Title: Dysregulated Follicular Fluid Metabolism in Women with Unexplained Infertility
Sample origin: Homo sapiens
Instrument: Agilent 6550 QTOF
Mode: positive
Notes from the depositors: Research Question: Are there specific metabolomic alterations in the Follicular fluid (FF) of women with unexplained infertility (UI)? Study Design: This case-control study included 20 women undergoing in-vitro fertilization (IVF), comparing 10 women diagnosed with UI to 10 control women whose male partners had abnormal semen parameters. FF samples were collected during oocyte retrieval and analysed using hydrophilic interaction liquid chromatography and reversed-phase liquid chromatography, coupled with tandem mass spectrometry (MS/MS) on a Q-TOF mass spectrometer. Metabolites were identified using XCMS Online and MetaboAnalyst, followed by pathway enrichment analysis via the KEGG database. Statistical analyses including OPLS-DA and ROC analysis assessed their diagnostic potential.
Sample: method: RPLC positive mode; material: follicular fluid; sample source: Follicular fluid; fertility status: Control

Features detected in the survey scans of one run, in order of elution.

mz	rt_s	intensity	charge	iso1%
327.2897	568	2.6e3	-	-
434.3316	568	2.5e3	-	-
444.3770	568	2.5e3	-	-
279.0916	568	2.4e3	-	-
139.1108	568	2.3e3	-	-
487.3349	570	1.2e4	1	37
452.3713	570	1.0e4	-	-
494.3579	570	1.0e4	1	36
303.2658	570	7.2e3	-	-
442.3675	570	6.8e3	-	-
528.4197	570	5.8e3	-	-
358.3651	570	5.7e3	-	-
249.1831	570	5.6e3	-	-
109.0644	570	4.2e3	-	-
285.2562	570	4.1e3	-	-
348.2879	570	3.7e3	-	-
854.5758	570	3.6e3	-	-
297.2512	570	3.6e3	-	-
453.3636	570	3.5e3	-	-
443.3691	570	3.5e3	-	-
333.2379	570	3.1e3	-	-
359.2315	570	3.1e3	-	-
177.1253	570	2.7e3	-	-
321.2386	570	2.7e3	-	-
195.1003	570	2.6e3	-	-
370.3292	570	2.5e3	-	-
686.5011	570	2.4e3	-	-
272.2555	570	2.4e3	-	-
493.3392	570	2.3e3	-	-
341.3019	575	1.4e4	-	-
467.3717	575	1.2e4	-	-
409.3323	575	4.8e3	-	-
428.3157	575	4.3e3	-	-
328.3175	575	3.8e3	-	-
318.3130	577	9.3e3	-	-
598.3807	577	4.5e3	1	59
590.3573	577	3.1e3	-	-
299.3463	577	2.8e3	-	-
257.1164	577	2.6e3	-	-
466.3270	580	1.3e4	1	34
355.2585	580	1.1e4	-	-
358.2255	580	1.1e4	-	-
598.2898	580	8.3e3	1	35
281.6612	580	6.0e3	-	-
350.3033	580	5.5e3	-	-
608.3185	580	4.5e3	-	-
291.2661	580	4.1e3	-	-
564.3795	585	1.1e4	-	-
568.3704	585	7.6e3	-	-
805.0207	585	7.4e3	2	77
235.1672	585	4.7e3	-	-
293.2815	585	4.2e3	-	-
371.2250	585	3.8e3	-	-
351.2872	585	3.6e3	-	-
342.3045	585	3.6e3	-	-
404.3206	585	3.1e3	-	-
604.3064	587	1.3e4	1	31
332.3285	587	1.2e4	-	-
357.2761	587	8.8e3	1	32
513.3525	587	8.4e3	-	-
498.4100	587	6.3e3	-	-
411.3580	587	5.0e3	-	-
375.3218	587	4.3e3	-	-
309.2763	587	4.0e3	-	-
295.2596	587	3.8e3	-	-
443.3083	587	3.4e3	-	-
475.3348	587	3.1e3	-	-
393.2386	587	3.0e3	-	-
396.3441	587	2.7e3	-	-
430.3782	587	2.6e3	-	-
489.3519	590	1.3e4	1	37
319.2605	590	1.2e4	1	24
409.3761	590	1.2e4	-	-
532.3719	590	1.0e4	-	-
365.3045	590	8.5e3	-	-
486.4067	590	6.8e3	-	-
454.3849	590	6.1e3	-	-
600.3976	590	5.1e3	-	-
427.3155	590	4.6e3	-	-
293.2442	590	4.2e3	-	-
650.4337	590	4.0e3	-	-
460.4319	590	3.9e3	-	-
578.4318	590	3.5e3	-	-
336.3233	594	1.4e4	1	27
423.3779	594	1.4e4	1	30
463.3730	594	1.3e4	-	-
325.3091	594	1.2e4	-	-
377.3366	594	1.1e4	-	-
580.4505	594	1.0e4	1	41
486.4459	594	9.2e3	-	-
405.3326	594	8.4e3	-	-
445.3271	594	7.6e3	-	-
343.2615	594	6.1e3	-	-
430.3337	594	5.4e3	-	-
500.4258	594	5.2e3	-	-
280.2613	594	5.0e3	-	-
892.5501	594	4.3e3	-	-
620.3723	594	3.7e3	-	-
266.2821	596	1.3e4	-	-
324.3236	596	1.2e4	-	-
113.1317	596	1.2e4	-	-
163.0376	596	1.1e4	-	-
533.3773	596	9.5e3	-	-
167.0324	596	7.6e3	-	-
441.3311	596	6.6e3	-	-
319.2970	596	6.0e3	-	-
291.2296	596	5.5e3	-	-
327.2815	596	5.5e3	-	-
691.3079	596	4.8e3	-	-
677.2922	596	4.7e3	-	-
321.2769	596	4.0e3	-	-
951.5227	600	1.5e4	1	58
763.3913	600	1.4e4	1	38
413.3377	600	1.4e4	1	31
411.3218	600	5.8e3	-	-
557.3762	600	5.7e3	-	-
675.2558	600	5.3e3	-	-
577.4030	600	5.0e3	-	-
695.3451	600	4.8e3	-	-
710.3884	600	4.7e3	-	-
303.3024	602	1.5e4	-	-
697.3371	602	1.3e4	-	-
515.3666	602	1.3e4	1	38
115.0536	602	1.2e4	-	-
559.3914	602	1.1e4	-	-
485.3937	602	1.1e4	-	-
483.3780	602	1.0e4	-	-
309.3125	602	9.6e3	-	-
466.3824	602	7.6e3	-	-
379.2812	602	7.5e3	-	-
752.3989	602	7.0e3	-	-
187.1466	602	5.4e3	-	-
471.3411	605	1.4e4	1	35
445.3628	605	9.1e3	-	-
459.3415	605	9.0e3	-	-
556.4478	605	7.6e3	-	-
205.1570	605	7.4e3	-	-
145.1002	605	5.8e3	-	-
446.3699	605	5.6e3	-	-
383.2895	605	5.6e3	-	-
268.2616	605	5.4e3	-	-
405.2971	605	5.3e3	-	-
254.2476	605	5.2e3	-	-
395.3459	605	5.2e3	-	-
351.3208	605	4.8e3	-	-
296.2925	605	4.6e3	-	-
579.4087	605	4.1e3	-	-
331.2959	605	3.9e3	-	-
518.3832	608	1.6e4	-	-
488.4526	608	1.2e4	-	-
459.3778	608	1.1e4	-	-
189.1624	608	8.6e3	-	-
572.4829	608	8.0e3	-	-
347.2915	608	7.8e3	-	-
131.0844	608	6.7e3	-	-
474.4466	608	6.5e3	-	-
378.3365	608	5.6e3	-	-
408.3781	608	5.5e3	-	-
240.2301	608	4.5e3	-	-
233.1880	608	4.4e3	-	-
215.1766	608	4.4e3	-	-
482.4161	611	1.4e4	1	39
812.6255	611	1.2e4	-	-
397.3443	611	1.2e4	-	-
381.3110	611	1.1e4	-	-
352.3545	611	1.1e4	-	-
207.1729	611	1.0e4	-	-
560.4004	611	9.9e3	-	-
587.4241	611	8.8e3	-	-
422.3637	611	8.8e3	-	-
499.3724	611	8.2e3	-	-
456.4008	611	8.2e3	-	-
648.4012	611	7.4e3	-	-
363.3206	611	6.9e3	-	-
179.1414	611	5.8e3	-	-
389.3723	611	5.5e3	-	-
415.2094	611	5.5e3	-	-
454.4186	611	5.3e3	-	-
349.3065	611	4.9e3	-	-
457.3999	611	4.8e3	-	-
409.3072	611	4.6e3	-	-
163.1470	614	1.6e4	-	-
654.5263	614	1.5e4	1	42
353.3398	614	1.4e4	-	-
419.2317	614	1.4e4	-	-
368.2311	614	1.3e4	-	-
308.2925	614	1.3e4	-	-
479.4180	614	1.2e4	-	-
181.1576	614	1.2e4	-	-
158.1527	614	1.2e4	-	-
404.3547	614	1.1e4	-	-
363.1693	614	1.1e4	-	-
118.0856	614	1.0e4	-	-
497.4227	614	1.0e4	-	-
395.3817	614	9.5e3	-	-
652.5090	614	9.1e3	-	-
367.2240	614	9.1e3	-	-
578.4199	614	9.0e3	-	-
455.3468	614	8.9e3	-	-
443.3863	614	7.8e3	-	-
458.4523	614	7.5e3	-	-
658.5500	614	7.4e3	-	-
199.1679	614	7.1e3	-	-
631.4466	614	7.1e3	-	-
609.4753	614	6.9e3	-	-
635.4802	614	6.6e3	-	-
251.0453	614	6.4e3	-	-
102.1269	614	6.4e3	-	-
443.3473	614	5.8e3	-	-
324.2144	614	5.0e3	-	-
457.3622	617	1.5e4	1	35
441.2957	617	1.4e4	-	-
613.4380	617	1.4e4	1	49
295.2247	617	1.2e4	-	-
466.4205	617	1.2e4	-	-
608.4810	617	1.1e4	-	-
456.4366	617	1.0e4	-	-
554.4754	617	1.0e4	1	45
274.2719	617	9.3e3	-	-
633.4617	617	9.2e3	-	-
423.3227	617	8.9e3	-	-
498.4441	617	8.8e3	-	-
461.3927	617	8.6e3	-	-
127.1471	617	8.0e3	-	-
433.3286	617	7.9e3	-	-
508.4333	617	6.6e3	-	-
528.4579	617	6.4e3	-	-
586.4179	617	5.7e3	-	-
639.4545	617	5.7e3	-	-
143.0006	617	5.7e3	-	-
487.4108	620	1.5e4	-	-
105.0690	620	1.5e4	-	-
571.4305	620	1.4e4	1	42
645.4920	620	1.4e4	1	48
109.1007	620	1.4e4	-	-
393.3523	620	1.3e4	1	34
389.3379	620	1.3e4	1	32
460.2657	620	1.3e4	-	-
447.3771	620	1.2e4	-	-
432.2351	620	1.1e4	-	-
484.4312	620	1.1e4	1	49
461.3580	620	9.5e3	-	-
381.3509	620	9.4e3	-	-
119.0850	620	9.2e3	-	-
554.4348	620	8.0e3	-	-
629.4618	620	7.3e3	-	-
452.4019	620	6.4e3	-	-
121.1004	620	5.9e3	-	-
137.1316	620	5.8e3	-	-
442.3531	620	5.7e3	-	-
604.4357	620	5.4e3	-	-
499.4470	620	5.0e3	-	-
399.3554	620	4.6e3	-	-
107.0845	620	4.3e3	-	-
387.1788	620	4.1e3	-	-
253.2507	623	1.5e4	-	-
313.2718	623	1.2e4	-	-
372.2409	623	1.1e4	-	-
525.4507	623	1.1e4	-	-
527.4025	623	1.0e4	-	-
635.4624	623	1.0e4	-	-
600.5140	623	1.0e4	-	-
595.4311	623	9.8e3	1	47
261.2191	623	9.0e3	-	-
510.4462	623	8.2e3	-	-
147.1159	623	7.5e3	-	-
135.1159	623	7.4e3	-	-
149.1312	623	7.1e3	-	-
133.1003	623	7.0e3	-	-
382.4007	623	6.7e3	-	-
834.5854	623	6.6e3	-	-
243.2087	623	6.5e3	-	-
641.4677	623	6.1e3	-	-
221.1519	623	6.0e3	-	-
175.1468	623	6.0e3	-	-
191.1781	623	5.3e3	-	-
463.4081	623	4.8e3	-	-
489.3921	623	4.8e3	-	-
327.2505	626	1.5e4	-	-
472.4330	626	1.4e4	1	43
555.4373	626	1.2e4	-	-
488.3968	626	1.0e4	-	-
161.1311	626	8.9e3	-	-
123.1159	626	7.9e3	-	-
882.5849	626	7.2e3	-	-
694.5512	626	6.2e3	-	-
634.5323	626	5.9e3	-	-
556.4859	626	5.6e3	-	-
117.0692	626	5.0e3	-	-
247.2401	626	4.5e3	-	-
177.1626	626	4.4e3	-	-
123.0797	626	4.2e3	-	-
203.1782	626	4.2e3	-	-
860.6031	629	1.1e4	1	51
670.5567	629	1.1e4	-	-
582.5042	629	1.1e4	1	42
588.5102	629	1.1e4	-	-
551.3252	629	1.0e4	-	-
672.5632	629	8.9e3	-	-
396.4167	629	7.6e3	-	-
716.5376	629	5.9e3	-	-
255.2295	629	5.6e3	-	-
219.2093	629	5.4e3	-	-
469.3575	629	5.3e3	-	-
484.4652	629	5.2e3	-	-
580.4336	632	1.4e4	-	-
553.4784	632	1.4e4	-	-
545.4857	632	1.3e4	1	40
517.4560	632	1.3e4	-	-
606.4490	632	1.1e4	1	53
695.5052	632	1.1e4	1	50
536.4659	632	1.1e4	-	-
670.4709	632	1.0e4	1	50
553.4141	632	1.0e4	-	-
470.3806	632	9.9e3	-	-
596.3829	632	9.8e3	-	-
584.5164	632	9.6e3	-	-
696.5695	632	7.1e3	-	-
612.4326	632	6.9e3	-	-
669.4902	632	5.8e3	-	-
237.2196	632	5.6e3	-	-
366.3202	632	5.4e3	-	-
844.6081	634	1.5e4	1	53
368.3854	634	1.1e4	-	-
722.5433	634	9.4e3	-	-
410.4313	634	8.0e3	-	-
698.5814	634	7.6e3	-	-
630.5582	634	7.0e3	-	-
489.4615	634	6.2e3	-	-
526.4740	634	4.8e3	-	-
632.4619	634	4.4e3	-	-
355.2815	637	1.4e4	-	-
680.5742	637	1.4e4	1	45
538.4775	637	1.2e4	-	-
424.4476	637	1.1e4	-	-
656.5726	637	1.1e4	1	49
509.4985	637	9.3e3	-	-
664.5315	637	5.8e3	-	-
264.2663	637	5.8e3	-	-
582.4016	637	5.6e3	-	-
659.5156	637	5.3e3	-	-
581.3947	637	5.1e3	-	-
519.4750	637	5.0e3	-	-
527.4766	637	4.9e3	-	-
345.2066	637	4.9e3	-	-
137.0952	637	4.5e3	-	-
502.4896	637	4.4e3	-	-
566.4082	640	1.4e4	-	-
565.3995	640	1.2e4	-	-
718.5520	640	9.5e3	-	-
583.4608	640	8.5e3	-	-
547.3965	640	7.0e3	-	-
790.5516	640	5.8e3	1	52
635.5176	640	4.3e3	-	-
657.5204	640	4.1e3	-	-
800.5722	643	1.4e4	1	56
608.4603	643	1.3e4	1	36
618.4827	643	1.3e4	-	-
752.5805	643	1.3e4	-	-
551.4201	643	1.2e4	-	-
678.5028	643	1.2e4	1	43
711.5369	643	1.2e4	1	61
476.3616	643	1.1e4	-	-
549.4050	643	1.1e4	-	-
796.6075	643	1.0e4	1	48
840.6332	643	8.6e3	1	41
658.5913	643	8.5e3	-	-
227.1988	643	8.0e3	-	-
438.4632	643	7.2e3	-	-
550.4095	643	6.4e3	-	-
631.4895	643	6.1e3	-	-
814.5538	643	5.8e3	-	-
540.5306	643	5.7e3	-	-
736.5718	643	5.0e3	1	54
739.5177	643	4.7e3	-	-
816.5682	643	4.5e3	-	-
684.6029	643	4.1e3	-	-
382.4372	643	4.0e3	-	-
788.5339	643	3.9e3	-	-
838.5553	643	3.3e3	-	-
818.5847	643	2.5e3	-	-
721.5741	646	1.2e4	1	52
572.4834	646	1.2e4	1	47
802.5868	646	1.0e4	1	68
281.2929	646	9.4e3	-	-
822.5575	646	9.0e3	1	54
124.9992	646	8.7e3	-	-
796.5408	646	7.4e3	-	-
652.4444	646	6.7e3	1	53
747.5796	646	5.9e3	-	-
824.5713	646	5.6e3	-	-
824.6373	646	4.5e3	1	62
868.6626	646	2.8e3	-	-
840.5680	646	2.5e3	-	-
778.5343	649	1.5e4	1	54
685.5589	649	1.1e4	1	48
772.5437	649	1.1e4	1	51
466.4940	649	1.0e4	1	30
540.4938	649	8.0e3	-	-
371.2620	649	3.2e3	-	-
